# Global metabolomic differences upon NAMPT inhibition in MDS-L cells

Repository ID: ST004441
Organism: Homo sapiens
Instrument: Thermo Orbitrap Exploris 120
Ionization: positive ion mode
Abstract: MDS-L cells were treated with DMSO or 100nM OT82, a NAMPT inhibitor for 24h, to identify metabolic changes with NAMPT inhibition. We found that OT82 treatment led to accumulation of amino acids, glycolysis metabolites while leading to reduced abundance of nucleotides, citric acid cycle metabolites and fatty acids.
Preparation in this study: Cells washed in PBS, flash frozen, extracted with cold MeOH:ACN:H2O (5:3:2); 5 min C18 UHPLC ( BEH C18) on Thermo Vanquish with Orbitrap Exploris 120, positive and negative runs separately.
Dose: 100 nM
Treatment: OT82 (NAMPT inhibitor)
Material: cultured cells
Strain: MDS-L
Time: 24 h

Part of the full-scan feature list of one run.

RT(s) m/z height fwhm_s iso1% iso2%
73 449.791 3.0e4 52 - -
73 128.107 3.7e4 41 - -
73 172.996 2.9e4 6 - -
73 92.522 4.9e4 38 - -
73 95.044 4.2e4 5 - -
73 146.982 2.7e4 3 - -
74 445.120 6.4e4 62 - -
74 167.055 3.7e4 48 - -
74 179.991 2.8e4 46 - -
74 101.012 6.3e4 2 - -
74 259.154 4.8e4 61 - -
74 264.943 6.8e4 38 - -
74 172.995 2.5e4 3 - -
74 112.520 5.3e4 9 - -
75 110.522 6.9e4 1 - -
75 207.985 4.9e4 43 - -
75 85.065 3.6e4 19 - -
75 149.023 2.5e4 38 - -
75 99.531 3.1e5 53 - -
75 143.040 1.0e5 45 - -
75 145.035 8.6e4 53 - -
75 322.993 5.3e4 36 - -
76 112.520 5.2e4 4 - -
76 104.542 8.4e4 41 - -
76 176.013 9.0e4 49 - -
76 172.996 3.3e4 3 - -
76 120.024 7.7e4 45 - -
77 70.013 4.2e5 47 - -
77 297.082 1.4e5 49 - -
77 200.991 2.5e4 5 - -
77 91.054 3.6e4 35 - -
77 146.982 3.3e4 6 - -
77 87.081 4.2e5 46 - -
77 163.060 4.5e4 53 - -
78 198.001 4.4e4 36 - -
78 93.034 3.4e4 9 - -
78 199.996 3.1e4 42 - -
78 83.536 1.1e5 47 - -
79 155.070 4.2e4 45 - -
79 169.998 4.9e4 42 - -
79 505.864 3.1e4 38 - -
79 200.991 2.7e4 4 - -
80 249.957 2.8e4 5 - -
80 131.904 1.1e5 56 - -
80 143.997 9.3e4 56 - -
80 151.035 8.0e4 56 - -
81 99.034 4.6e4 32 - -
81 96.553 2.9e4 45 - -
81 128.071 8.3e4 61 - -
81 371.101 3.2e4 53 - -
81 172.996 2.9e4 3 - -
81 166.943 2.6e4 36 - -
81 88.023 1.0e5 47 - -
81 110.522 6.7e4 2 - -
81 150.014 7.6e4 52 - -
82 73.532 1.4e5 43 - -
82 253.435 4.9e4 17 - -
82 104.071 4.4e4 63 - -
82 128.019 4.2e4 32 - -
82 481.817 5.0e4 48 - -
82 120.526 5.1e4 35 - -
82 119.029 3.7e4 1 - -
83 77.999 3.9e5 2 - -
83 112.528 3.1e5 2 - -
83 68.993 2.3e5 2 - -
83 99.013 2.2e5 2 - -
83 119.528 1.2e5 54 - -
83 234.957 1.1e5 2 - -
83 101.012 9.4e4 6 - -
83 107.020 9.1e4 2 - -
83 90.007 8.1e4 5 - -
83 112.520 6.6e4 4 - -
83 282.910 4.3e4 3 - -
83 331.916 3.8e4 14 - -
83 241.884 3.5e4 3 - -
83 183.986 3.5e4 2 - -
83 133.927 3.1e4 4 - -
83 89.002 2.7e4 6 - -
83 170.961 2.6e4 1 - -
83 117.530 2.5e4 5 - -
83 131.974 4.8e5 3 - -
83 118.528 4.5e5 2 - -
83 172.956 4.4e5 2 - -
83 88.509 3.0e5 2 - -
83 90.009 3.0e5 2 - -
83 100.014 2.3e5 62 - -
83 101.509 2.0e5 52 - -
83 110.522 1.8e5 3 - -
83 186.981 1.6e5 55 - -
83 109.023 1.6e5 2 - -
83 174.953 1.4e5 2 - -
83 111.969 1.2e5 2 - -
83 180.990 1.0e5 2 - -
83 115.039 1.0e5 58 - -
83 131.930 1.0e5 2 - -
83 117.055 9.1e4 54 - -
83 149.940 9.1e4 2 - -
83 139.963 8.4e4 2 - -
83 130.008 7.5e4 47 - -
83 78.999 7.1e4 10 - -
